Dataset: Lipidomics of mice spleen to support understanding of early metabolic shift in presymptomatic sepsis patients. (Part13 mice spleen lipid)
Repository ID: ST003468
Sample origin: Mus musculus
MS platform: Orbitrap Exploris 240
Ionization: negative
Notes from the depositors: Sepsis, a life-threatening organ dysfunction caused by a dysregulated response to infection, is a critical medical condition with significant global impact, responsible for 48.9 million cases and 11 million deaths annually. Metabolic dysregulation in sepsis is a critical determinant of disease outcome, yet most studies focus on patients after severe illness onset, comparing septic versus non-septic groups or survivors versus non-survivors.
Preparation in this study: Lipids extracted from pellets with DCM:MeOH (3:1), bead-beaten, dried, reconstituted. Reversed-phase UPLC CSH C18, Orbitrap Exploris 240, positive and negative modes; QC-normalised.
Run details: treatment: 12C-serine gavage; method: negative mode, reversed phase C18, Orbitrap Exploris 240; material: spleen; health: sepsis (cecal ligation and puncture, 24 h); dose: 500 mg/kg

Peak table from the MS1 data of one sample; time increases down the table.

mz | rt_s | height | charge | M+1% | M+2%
1073.179 | 481 | 3.1e5 | - | - | -
1102.132 | 481 | 3.0e5 | 1 | 59 | -
310.931 | 481 | 1.9e5 | - | - | -
1095.100 | 481 | 1.5e5 | - | - | -
1091.180 | 481 | 1.5e5 | - | - | -
294.885 | 481 | 1.4e5 | - | - | -
502.859 | 481 | 1.3e5 | - | - | -
1038.206 | 481 | 1.2e5 | - | - | -
1132.150 | 481 | 1.0e5 | - | - | -
836.581 | 481 | 6.4e5 | 1 | 49 | 20
1100.133 | 481 | 3.2e5 | - | - | -
997.122 | 481 | 2.6e5 | - | - | -
1054.096 | 481 | 2.2e5 | - | - | -
372.901 | 481 | 1.7e5 | - | - | -
986.212 | 481 | 1.6e5 | - | - | -
1064.127 | 481 | 1.6e5 | - | - | -
1119.138 | 481 | 1.2e5 | - | - | -
508.876 | 481 | 1.1e5 | - | - | -
1073.061 | 481 | 1.0e5 | - | - | -
959.228 | 482 | 2.3e5 | - | - | -
440.888 | 482 | 2.2e5 | - | - | -
1110.107 | 482 | 1.6e5 | 1 | 55 | -
985.212 | 482 | 1.4e5 | - | - | -
489.828 | 482 | 9.4e4 | - | - | -
1046.117 | 483 | 5.7e5 | 1 | 46 | -
1068.066 | 483 | 5.0e5 | - | - | -
995.124 | 483 | 2.1e5 | 1 | 87 | -
203.074 | 483 | 2.0e5 | - | - | -
884.468 | 483 | 1.5e5 | - | - | -
1034.158 | 483 | 1.4e5 | 1 | 94 | -
1090.182 | 483 | 1.4e5 | - | - | -
729.177 | 483 | 1.1e5 | - | - | -
1068.206 | 483 | 1.1e5 | - | - | -
730.178 | 483 | 1.0e5 | 1 | 63 | -
224.027 | 483 | 5.8e5 | - | - | -
507.121 | 483 | 4.0e5 | - | - | -
741.160 | 483 | 3.2e5 | 1 | 58 | -
298.047 | 483 | 3.0e5 | - | - | -
1066.066 | 483 | 2.9e5 | 1 | 85 | -
995.199 | 483 | 2.8e5 | 1 | 74 | -
288.936 | 483 | 2.6e5 | - | - | -
1071.179 | 483 | 2.5e5 | - | - | -
1028.097 | 483 | 2.2e5 | - | - | -
1071.065 | 483 | 2.2e5 | 1 | 76 | -
993.201 | 483 | 2.0e5 | 1 | 91 | -
299.044 | 483 | 1.7e5 | - | - | -
581.068 | 483 | 1.6e5 | - | - | -
201.071 | 483 | 1.5e5 | - | - | -
1104.133 | 483 | 1.4e5 | - | - | -
1109.110 | 483 | 1.2e5 | - | - | -
1031.164 | 483 | 1.1e5 | - | - | -
241.056 | 484 | 6.9e5 | - | - | -
225.025 | 484 | 4.1e5 | - | - | -
1063.230 | 484 | 3.4e5 | 1 | 86 | 107
669.119 | 484 | 3.0e5 | 1 | 58 | 50
579.070 | 484 | 2.5e5 | - | - | -
1039.130 | 484 | 2.5e5 | - | - | -
976.233 | 484 | 2.5e5 | - | - | -
1053.097 | 484 | 2.4e5 | - | - | -
1074.178 | 484 | 1.9e5 | 1 | 59 | -
580.071 | 484 | 1.8e5 | - | - | -
987.210 | 484 | 1.7e5 | 1 | 51 | -
1134.149 | 484 | 1.6e5 | - | - | -
998.122 | 484 | 1.5e5 | 1 | 66 | -
955.126 | 484 | 1.2e5 | - | - | -
509.119 | 484 | 1.2e5 | - | - | -
378.918 | 484 | 1.2e5 | - | - | -
1012.232 | 484 | 1.1e5 | 1 | 83 | 62
1041.195 | 484 | 1.1e5 | - | - | -
321.904 | 484 | 1.0e5 | - | - | -
1041.050 | 484 | 9.8e4 | - | - | -
570.846 | 484 | 9.7e4 | - | - | -
1092.104 | 485 | 5.5e5 | - | - | -
1029.098 | 485 | 2.6e5 | - | - | -
1005.152 | 485 | 1.9e5 | 1 | 81 | -
966.102 | 485 | 1.8e5 | 1 | 70 | 102
867.185 | 485 | 1.5e5 | 1 | 64 | -
1089.184 | 485 | 1.4e5 | - | - | -
1079.109 | 485 | 1.3e5 | - | - | -
1024.438 | 485 | 1.2e5 | - | - | -
1036.156 | 485 | 1.2e5 | - | - | -
832.510 | 485 | 6.4e5 | - | - | -
1072.179 | 485 | 3.3e5 | - | - | -
508.122 | 485 | 1.6e5 | - | - | -
1063.125 | 485 | 1.6e5 | - | - | -
1076.105 | 485 | 1.6e5 | 1 | 88 | 93
848.486 | 485 | 1.3e5 | - | - | -
862.491 | 485 | 1.2e5 | - | - | -
834.519 | 485 | 1.0e5 | - | - | -
894.480 | 486 | 4.6e5 | 1 | 42 | 15
1094.101 | 486 | 3.3e5 | - | - | -
962.468 | 486 | 2.5e5 | 1 | 64 | -
900.497 | 486 | 2.2e5 | 1 | 47 | -
1049.161 | 486 | 1.3e5 | - | - | -
969.097 | 486 | 1.1e5 | - | - | -
1030.454 | 486 | 1.0e5 | - | - | -
1074.108 | 486 | 9.7e4 | 1 | 104 | -
848.543 | 486 | 9.6e4 | - | - | -
1091.105 | 487 | 4.5e5 | - | - | -
1101.133 | 487 | 2.7e5 | - | - | -
1038.128 | 487 | 2.2e5 | - | - | -
976.131 | 487 | 1.7e5 | 1 | 72 | -
997.196 | 487 | 1.6e5 | - | - | -
1028.193 | 487 | 1.5e5 | - | - | -
1108.108 | 487 | 1.3e5 | - | - | -
849.562 | 487 | 9.6e4 | - | - | -
887.565 | 487 | 5.5e5 | 1 | 57 | 21
833.513 | 487 | 3.2e5 | - | - | -
1055.155 | 487 | 1.9e5 | - | - | -
1179.160 | 487 | 1.3e5 | - | - | -
767.532 | 488 | 2.3e5 | - | - | -
1065.127 | 488 | 1.6e5 | - | - | -
862.184 | 488 | 1.6e5 | 1 | 63 | -
978.130 | 488 | 1.6e5 | - | - | -
227.493 | 488 | 1.0e5 | - | - | -
814.592 | 488 | 9.9e4 | - | - | -
203.087 | 489 | 5.7e5 | - | - | -
865.591 | 489 | 5.4e5 | 1 | 50 | 17
900.181 | 489 | 4.0e5 | - | - | -
859.185 | 489 | 3.3e5 | 1 | 79 | -
787.575 | 489 | 2.1e5 | 1 | 42 | 31
933.578 | 489 | 1.8e5 | 1 | 54 | -
931.111 | 489 | 1.5e5 | - | - | -
672.100 | 489 | 1.3e5 | - | - | -
822.481 | 489 | 1.2e5 | - | - | -
840.574 | 489 | 1.1e5 | - | - | -
831.585 | 489 | 9.3e4 | - | - | -
816.179 | 490 | 7.9e5 | 1 | 79 | 45
995.548 | 490 | 1.8e5 | 1 | 55 | -
959.059 | 490 | 1.2e5 | - | - | -
927.562 | 490 | 3.6e5 | 1 | 42 | -
892.172 | 490 | 2.7e5 | - | - | -
653.087 | 490 | 2.0e5 | - | - | -
982.088 | 490 | 1.5e5 | 1 | 88 | 85
912.454 | 490 | 1.5e5 | 1 | 60 | -
671.099 | 490 | 1.4e5 | - | - | -
970.088 | 490 | 1.2e5 | - | - | -
655.088 | 490 | 1.1e5 | 1 | 59 | -
918.206 | 490 | 1.1e5 | 1 | 75 | -
811.126 | 490 | 1.0e5 | - | - | -
782.495 | 491 | 4.0e5 | 1 | 44 | -
796.598 | 491 | 3.7e5 | - | - | -
960.053 | 491 | 1.8e5 | 1 | 80 | -
654.088 | 491 | 1.4e5 | - | - | -
930.110 | 491 | 1.3e5 | - | - | -
930.583 | 491 | 1.1e5 | - | - | -
920.081 | 491 | 1.0e5 | 1 | 68 | -
862.596 | 492 | 7.7e5 | 1 | 60 | 22
875.159 | 492 | 3.9e5 | 1 | 36 | -
861.184 | 492 | 2.4e5 | - | - | -
736.549 | 492 | 1.9e5 | - | - | -
901.180 | 492 | 1.8e5 | - | - | -
958.063 | 492 | 1.4e5 | - | - | -
984.547 | 492 | 1.1e5 | - | - | -
896.561 | 492 | 2.6e5 | - | - | -
850.482 | 492 | 1.3e5 | - | - | -
818.547 | 492 | 9.7e4 | 1 | 58 | -
790.557 | 493 | 3.8e5 | - | - | -
844.470 | 493 | 2.4e5 | 1 | 66 | -
964.551 | 493 | 9.5e4 | - | - | -
879.194 | 494 | 3.4e5 | 1 | 73 | 79
521.083 | 494 | 6.3e5 | 1 | 53 | 34
595.100 | 496 | 2.2e5 | 1 | 52 | -
795.167 | 496 | 1.9e5 | - | - | -
757.191 | 496 | 1.2e5 | - | - | -
1145.095 | 496 | 1.0e5 | - | - | -
758.191 | 496 | 1.0e5 | - | - | -
891.437 | 496 | 1.0e5 | - | - | -
1026.521 | 496 | 9.3e4 | - | - | -
636.278 | 497 | 3.3e5 | 1 | 23 | -
902.113 | 497 | 2.6e5 | - | - | -
1006.427 | 497 | 1.6e5 | 1 | 55 | 27
866.458 | 497 | 1.4e5 | 1 | 46 | -
445.084 | 497 | 1.2e5 | 1 | 43 | -
895.083 | 497 | 1.1e5 | 1 | 65 | 36
860.492 | 497 | 1.0e5 | 1 | 70 | -
876.470 | 498 | 7.0e5 | 1 | 48 | 16
944.457 | 498 | 4.2e5 | 1 | 52 | 18
494.106 | 498 | 2.6e5 | - | - | -
794.169 | 498 | 2.1e5 | - | - | -
1012.444 | 498 | 1.6e5 | 1 | 58 | -
796.167 | 498 | 1.4e5 | 1 | 60 | -
1085.128 | 498 | 1.4e5 | 1 | 94 | 89
904.107 | 498 | 1.3e5 | 1 | 59 | -
831.486 | 498 | 1.3e5 | - | - | -
830.474 | 498 | 1.3e5 | - | - | -
1074.417 | 498 | 1.1e5 | 1 | 55 | -
1494.031 | 498 | 1.0e5 | 1 | 68 | -
882.487 | 498 | 2.9e5 | 1 | 52 | 22
804.470 | 498 | 2.1e5 | 1 | 48 | 36
820.188 | 498 | 1.8e5 | 1 | 76 | 65
421.226 | 498 | 1.6e5 | - | - | -
908.488 | 498 | 1.1e5 | 1 | 65 | -
1005.426 | 498 | 9.6e4 | - | - | -
793.170 | 499 | 2.0e5 | - | - | -
892.085 | 500 | 2.2e5 | 1 | 86 | 108
903.107 | 500 | 1.7e5 | - | - | -
937.181 | 500 | 1.6e5 | 1 | 84 | 99
568.495 | 500 | 1.6e5 | 1 | 42 | -
636.481 | 500 | 1.1e5 | 1 | 29 | -
